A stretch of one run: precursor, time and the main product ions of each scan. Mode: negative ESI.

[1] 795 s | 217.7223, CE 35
mass/charge	rel. int.
59.5087	99
66.8680	95
69.8557	90
73.6966	97
76.0746	88
79.4156	99
114.5615	100
207.9992	100

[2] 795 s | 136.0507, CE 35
mass/charge	rel. int.
96.0318	22
109.9408	100
118.0401	19
131.1636	19
136.0504	39

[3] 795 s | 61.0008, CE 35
mass/charge	rel. int.
60.9919	100

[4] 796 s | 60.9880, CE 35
mass/charge	rel. int.
60.9668	1
60.9919	100

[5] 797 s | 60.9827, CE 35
mass/charge	rel. int.
60.9919	100

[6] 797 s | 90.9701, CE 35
mass/charge	rel. int.
50.0024	31
59.9661	13
74.9896	100
75.9609	5
90.9702	99

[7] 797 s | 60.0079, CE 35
mass/charge	rel. int.
59.9841	92
60.0079	100

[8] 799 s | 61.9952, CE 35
mass/charge	rel. int.
61.9871	100
61.9950	15

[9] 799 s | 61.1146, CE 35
mass/charge	rel. int.
60.9919	100

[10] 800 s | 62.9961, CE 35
mass/charge	rel. int.
62.9961	100

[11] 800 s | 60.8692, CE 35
mass/charge	rel. int.
60.9919	100

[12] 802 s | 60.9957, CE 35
mass/charge	rel. int.
60.9919	100

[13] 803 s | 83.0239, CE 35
mass/charge	rel. int.
65.0133	2
83.0239	100

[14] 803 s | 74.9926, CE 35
mass/charge	rel. int.
55.8403	1
59.9661	4
74.9926	100

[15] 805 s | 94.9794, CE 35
mass/charge	rel. int.
76.9688	100
94.9794	47

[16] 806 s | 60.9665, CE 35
mass/charge	rel. int.
60.9918	100

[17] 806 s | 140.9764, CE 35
mass/charge	rel. int.
74.9926	18
79.9561	40
95.9830	100
140.9764	21

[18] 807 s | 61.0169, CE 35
mass/charge	rel. int.
60.9668	1
60.9918	100

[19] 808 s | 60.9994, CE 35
mass/charge	rel. int.
60.9919	100

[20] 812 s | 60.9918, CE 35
mass/charge	rel. int.
60.9919	100

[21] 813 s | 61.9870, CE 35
mass/charge	rel. int.
61.9872	100
61.9950	16

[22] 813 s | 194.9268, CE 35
mass/charge	rel. int.
96.9589	100
136.9390	8
194.9298	5

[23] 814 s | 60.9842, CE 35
mass/charge	rel. int.
60.9918	100

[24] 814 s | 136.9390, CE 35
mass/charge	rel. int.
136.9390	100

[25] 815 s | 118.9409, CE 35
mass/charge	rel. int.
95.9511	30
118.9409	100

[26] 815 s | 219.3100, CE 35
mass/charge	rel. int.
75.0954	79
99.0336	100
111.1460	98

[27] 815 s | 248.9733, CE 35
mass/charge	rel. int.
248.9732	100

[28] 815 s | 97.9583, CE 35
mass/charge	rel. int.
79.9561	1
80.9555	5
80.9603	1
81.9518	1
97.9582	100

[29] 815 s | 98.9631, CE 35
mass/charge	rel. int.
81.9520	32
98.9628	100

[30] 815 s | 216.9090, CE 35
mass/charge	rel. int.
96.9589	100
136.9391	45

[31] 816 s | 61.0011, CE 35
mass/charge	rel. int.
60.9919	100

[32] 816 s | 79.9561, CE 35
mass/charge	rel. int.
79.9561	100

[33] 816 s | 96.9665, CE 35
mass/charge	rel. int.
79.9562	100

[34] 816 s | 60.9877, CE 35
mass/charge	rel. int.
60.9919	100

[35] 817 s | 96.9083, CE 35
mass/charge	rel. int.
79.9562	100

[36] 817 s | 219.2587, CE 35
mass/charge	rel. int.
101.1168	84
102.0214	100
105.9474	92
120.1405	95
172.8248	85
212.1258	100

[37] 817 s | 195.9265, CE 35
mass/charge	rel. int.
70.0866	3
96.9589	100
97.9583	80
97.9630	12
107.9219	3
130.9518	4

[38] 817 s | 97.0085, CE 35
mass/charge	rel. int.
79.9562	100

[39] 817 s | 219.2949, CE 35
mass/charge	rel. int.
50.2869	100
50.3264	68
51.1582	77
52.0659	84
52.5081	81
60.2460	77
69.1990	91
75.9720	80
84.6997	74
95.8096	88
120.6043	87
123.4340	90
133.5910	73
153.1366	89
161.3677	88

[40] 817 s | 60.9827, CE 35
mass/charge	rel. int.
60.9919	100

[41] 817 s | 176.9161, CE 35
mass/charge	rel. int.
96.9589	100

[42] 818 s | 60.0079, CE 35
mass/charge	rel. int.
59.9840	67
60.0079	100

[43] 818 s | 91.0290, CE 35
mass/charge	rel. int.
50.0024	25
59.9661	10
61.9830	3
65.0134	3
74.9896	100
91.0290	58

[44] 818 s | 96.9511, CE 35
mass/charge	rel. int.
79.9562	100

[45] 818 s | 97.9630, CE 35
mass/charge	rel. int.
79.9562	3
80.9556	36
80.9599	5
97.9627	100

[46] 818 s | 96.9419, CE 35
mass/charge	rel. int.
79.9562	100

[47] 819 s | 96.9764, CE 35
mass/charge	rel. int.
79.9562	100

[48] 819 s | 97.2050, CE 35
mass/charge	rel. int.
79.9562	100

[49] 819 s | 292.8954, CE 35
mass/charge	rel. int.
54.0826	3
88.0705	3
96.9589	100
106.1283	4
131.0742	3
194.9263	7
195.0396	3

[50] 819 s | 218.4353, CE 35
mass/charge	rel. int.
87.8956	8
96.9589	100
98.9547	80
98.9631	17
106.0872	7
124.0894	7
136.9390	31
138.9364	79
183.8725	9
207.9297	8
216.2733	64

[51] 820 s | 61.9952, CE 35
mass/charge	rel. int.
61.9871	100
61.9951	26

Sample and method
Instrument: Thermo Scientific Q Exactive
Run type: pooled QC
This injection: has internal standards: FALSE; ms instrument: QE HF Orbitrap; Pooled; material: Suspended Marine Particulate Matter; dilution factor: 1
Study: Glycine betaine uptake and metabolism in marine microbial communities
Accession: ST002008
